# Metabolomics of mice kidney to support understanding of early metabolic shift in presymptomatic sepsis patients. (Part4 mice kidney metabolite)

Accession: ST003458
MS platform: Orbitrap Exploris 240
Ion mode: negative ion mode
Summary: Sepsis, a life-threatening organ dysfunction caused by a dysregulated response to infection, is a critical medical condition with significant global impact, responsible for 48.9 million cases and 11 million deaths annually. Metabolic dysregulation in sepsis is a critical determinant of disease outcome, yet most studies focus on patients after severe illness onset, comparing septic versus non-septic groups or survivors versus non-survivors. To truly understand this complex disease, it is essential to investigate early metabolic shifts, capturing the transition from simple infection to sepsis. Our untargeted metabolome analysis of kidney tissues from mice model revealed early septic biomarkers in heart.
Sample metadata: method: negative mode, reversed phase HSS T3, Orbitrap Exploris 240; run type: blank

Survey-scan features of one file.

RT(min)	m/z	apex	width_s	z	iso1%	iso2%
11.29	624.707	4.1e4	6	-	-	-
11.29	657.716	3.9e4	20	-	-	-
11.29	605.757	3.3e4	5	-	-	-
11.29	236.920	2.4e4	14	-	-	-
11.30	604.792	4.8e4	60	-	-	-
11.30	527.808	4.5e4	16	-	-	-
11.30	146.884	4.3e4	139	-	-	-
11.30	294.880	4.1e4	119	-	-	-
11.30	266.919	3.5e4	5	-	-	-
11.30	494.815	3.4e4	7	-	-	-
11.30	102.957	2.5e4	11	-	-	-
11.31	477.778	2.4e4	5	-	-	-
11.32	121.923	4.7e4	88	-	-	-
11.32	124.891	3.9e4	15	-	-	-
11.32	302.874	3.7e4	28	-	-	-
11.32	306.908	3.5e4	20	-	-	-
11.32	407.879	2.5e4	7	-	-	-
11.33	206.855	3.3e4	10	-	-	-
11.34	582.881	4.6e4	120	-	-	-
11.34	544.818	3.9e4	33	-	-	-
11.34	147.939	3.1e4	9	-	-	-
11.35	89.941	3.9e4	53	-	-	-
11.35	306.859	2.4e4	5	-	-	-
11.36	224.909	4.6e4	12	-	-	-
11.36	159.887	3.7e4	10	-	-	-
11.36	261.881	3.2e4	20	-	-	-
11.36	754.740	3.2e4	14	-	-	-
11.36	250.884	3.1e4	5	-	-	-
11.36	290.890	2.7e4	7	-	-	-
11.37	312.836	1.2e5	5	-	-	-
11.37	350.858	5.5e4	12	-	-	-
11.37	172.909	4.5e4	26	-	-	-
11.37	131.935	4.3e4	35	-	-	-
11.37	218.952	4.2e4	24	-	-	-
11.37	278.889	4.2e4	31	-	-	-
11.37	451.808	3.7e4	44	-	-	-
11.37	210.916	3.6e4	5	-	-	-
11.37	232.840	3.6e4	16	-	-	-
11.37	324.835	3.6e4	41	-	-	-
11.37	130.984	2.9e4	20	-	-	-
11.37	790.696	2.6e4	5	-	-	-
11.38	349.903	3.8e4	17	-	-	-
11.38	187.098	3.5e4	14	-	-	-
11.38	342.825	3.4e4	11	-	-	-
11.38	228.897	2.9e4	12	-	-	-
11.39	151.884	3.7e4	6	-	-	-
11.39	251.852	2.6e4	5	-	-	-
11.41	235.827	1.2e5	8	-	-	-
11.41	142.929	1.1e5	4	-	-	-
11.41	201.866	1.1e5	5	-	-	-
11.41	136.892	1.1e5	5	-	-	-
11.41	197.924	8.4e4	9	-	-	-
11.41	229.862	7.4e4	16	-	-	-
11.41	550.799	5.9e4	27	-	-	-
11.41	115.957	5.7e4	20	-	-	-
11.41	500.784	5.2e4	9	-	-	-
11.41	197.808	5.0e4	5	-	-	-
11.41	478.777	4.7e4	173	-	-	-
11.41	231.871	4.5e4	20	-	-	-
11.41	215.934	4.5e4	21	-	-	-
11.41	202.929	3.7e4	39	-	-	-
11.41	84.991	3.7e4	18	-	-	-
11.41	274.960	3.5e4	33	-	-	-
11.41	321.872	3.4e4	7	-	-	-
11.41	141.936	3.2e4	13	-	-	-
11.41	189.940	3.1e4	9	-	-	-
11.41	455.786	3.1e4	5	-	-	-
11.41	388.890	2.6e4	9	-	-	-
11.41	336.879	2.4e4	9	-	-	-
11.42	216.883	3.4e4	12	-	-	-
11.42	246.908	2.9e4	6	-	-	-
11.43	517.780	3.2e4	7	-	-	-
11.43	519.778	3.0e4	7	-	-	-
11.43	199.887	2.7e4	3	-	-	-
11.44	349.867	5.9e4	10	-	-	-
11.44	579.813	4.0e4	11	-	-	-
11.44	154.974	2.9e4	9	-	-	-
11.45	120.908	4.9e4	167	-	-	-
11.45	374.132	3.7e4	7	-	-	-
11.45	619.767	3.6e4	11	-	-	-
11.45	260.902	3.5e4	58	-	-	-
11.45	75.009	3.0e4	11	-	-	-
11.45	191.937	2.5e4	7	-	-	-
11.46	328.890	3.8e4	7	-	-	-
11.46	357.922	3.7e4	30	-	-	-
11.46	147.942	2.9e4	4	-	-	-
11.46	324.847	2.4e4	4	-	-	-
11.47	390.873	5.7e4	72	-	-	-
11.47	330.899	3.3e4	9	-	-	-
11.48	223.901	1.1e5	3	-	-	-
11.48	672.780	4.4e4	39	-	-	-
11.48	157.863	3.7e4	9	-	-	-
11.48	468.816	3.0e4	5	-	-	-
11.48	293.179	2.4e4	5	-	-	-
11.49	524.775	4.2e4	58	-	-	-
11.49	463.890	3.7e4	42	-	-	-
11.49	690.748	3.4e4	7	-	-	-
11.49	339.807	3.1e4	10	-	-	-
11.49	305.910	3.1e4	6	-	-	-
11.49	101.981	2.9e4	9	-	-	-
11.50	426.103	2.7e4	3	-	-	-
11.50	138.899	2.6e4	8	-	-	-
11.50	641.777	2.6e4	10	-	-	-
11.50	538.801	2.6e4	7	-	-	-
11.51	304.915	4.8e4	12	-	-	-
11.51	276.896	3.4e4	11	-	-	-
11.51	188.888	3.1e4	17	-	-	-
11.51	236.879	2.9e4	16	-	-	-
11.53	227.901	4.4e4	338	-	-	-
11.53	84.991	3.3e4	24	-	-	-
11.53	128.871	3.2e4	6	-	-	-
11.53	324.908	2.7e4	9	-	-	-
11.53	417.849	2.7e4	9	-	-	-
11.54	223.901	1.1e5	5	-	-	-
11.54	604.792	4.8e4	169	-	-	-
11.54	187.873	3.0e4	7	-	-	-
11.54	321.872	2.7e4	8	-	-	-
11.54	557.814	2.4e4	6	-	-	-
11.54	206.855	2.4e4	4	-	-	-
11.55	271.228	5.7e4	8	-	-	-
11.55	130.940	4.0e4	9	-	-	-
11.55	178.961	3.4e4	7	-	-	-
11.55	355.849	3.4e4	13	-	-	-
11.55	218.868	3.3e4	8	-	-	-
11.56	182.902	4.4e4	87	-	-	-
11.56	159.887	3.8e4	16	-	-	-
11.56	195.811	3.3e4	10	-	-	-
11.56	274.960	3.0e4	12	-	-	-
11.56	669.749	2.8e4	5	-	-	-
11.57	173.876	3.8e4	27	-	-	-
11.57	330.899	3.3e4	9	-	-	-
11.57	102.942	3.3e4	15	-	-	-
11.57	250.884	3.1e4	5	-	-	-
11.57	155.897	2.9e4	5	-	-	-
11.57	290.890	2.7e4	8	-	-	-
11.58	474.780	3.2e4	25	-	-	-
11.58	220.945	2.9e4	7	-	-	-
11.59	414.851	3.2e4	37	-	-	-
11.60	135.895	4.8e4	18	-	-	-
11.60	384.874	4.0e4	26	-	-	-
11.60	146.884	3.5e4	11	-	-	-
11.60	221.842	2.5e4	3	-	-	-
11.61	673.706	3.9e4	5	-	-	-
11.61	519.777	3.2e4	4	-	-	-
11.62	561.865	5.2e4	34	-	-	-
11.62	492.794	3.0e4	5	-	-	-
11.62	251.915	3.0e4	9	-	-	-
11.62	209.929	2.5e4	5	-	-	-
11.64	223.901	9.8e4	12	-	-	-
11.64	270.971	3.8e4	95	-	-	-
11.64	672.780	3.6e4	15	-	-	-
11.64	172.909	3.2e4	5	-	-	-
11.64	754.739	3.2e4	6	-	-	-
11.64	778.710	2.9e4	11	-	-	-
11.64	525.772	2.7e4	12	-	-	-
11.65	191.936	3.3e4	4	-	-	-
11.65	280.869	3.0e4	7	-	-	-
11.65	130.940	2.9e4	3	-	-	-
11.65	230.905	2.9e4	4	-	-	-
11.66	191.932	4.4e4	61	-	-	-
11.66	147.939	3.0e4	15	-	-	-
11.66	482.811	2.9e4	14	-	-	-
11.66	520.910	2.8e4	11	-	-	-
11.66	605.756	2.6e4	5	-	-	-
11.67	151.884	3.5e4	24	-	-	-
11.67	679.705	3.1e4	5	-	-	-
11.68	426.829	4.2e4	58	-	-	-
11.68	328.891	4.1e4	75	-	-	-
11.68	128.871	4.0e4	5	-	-	-
11.68	250.884	3.7e4	7	-	-	-
11.68	204.974	2.9e4	7	-	-	-
11.68	155.897	2.7e4	9	-	-	-
11.68	199.887	2.4e4	10	-	-	-
11.69	339.233	4.4e4	5	-	-	-
11.69	197.808	4.1e4	35	-	-	-
11.69	657.717	3.5e4	25	-	-	-
11.69	246.908	3.2e4	10	-	-	-
11.69	488.777	3.1e4	5	-	-	-
11.69	232.840	3.0e4	5	-	-	-
11.69	517.779	2.6e4	12	-	-	-
11.69	602.765	2.5e4	5	-	-	-
11.70	193.839	3.2e4	11	-	-	-
11.70	292.883	3.2e4	10	-	-	-
11.70	231.871	3.1e4	5	-	-	-
11.70	407.879	3.1e4	8	-	-	-
11.70	159.947	2.9e4	12	-	-	-
11.71	468.816	3.7e4	11	-	-	-
11.71	464.802	2.6e4	8	-	-	-
11.72	216.883	4.2e4	33	-	-	-
11.72	187.904	3.0e4	6	-	-	-
11.72	388.890	2.6e4	9	-	-	-
11.73	353.849	5.1e4	9	-	-	-
11.73	204.018	3.9e4	87	-	-	-
11.73	522.776	2.8e4	6	-	-	-
11.73	309.174	2.4e4	5	-	-	-
11.74	670.029	8.4e4	4	1	41	48
11.74	372.901	4.9e4	10	-	-	-
11.74	89.941	4.7e4	33	-	-	-
11.74	678.796	3.2e4	5	-	-	-
11.74	644.850	3.0e4	5	-	-	-
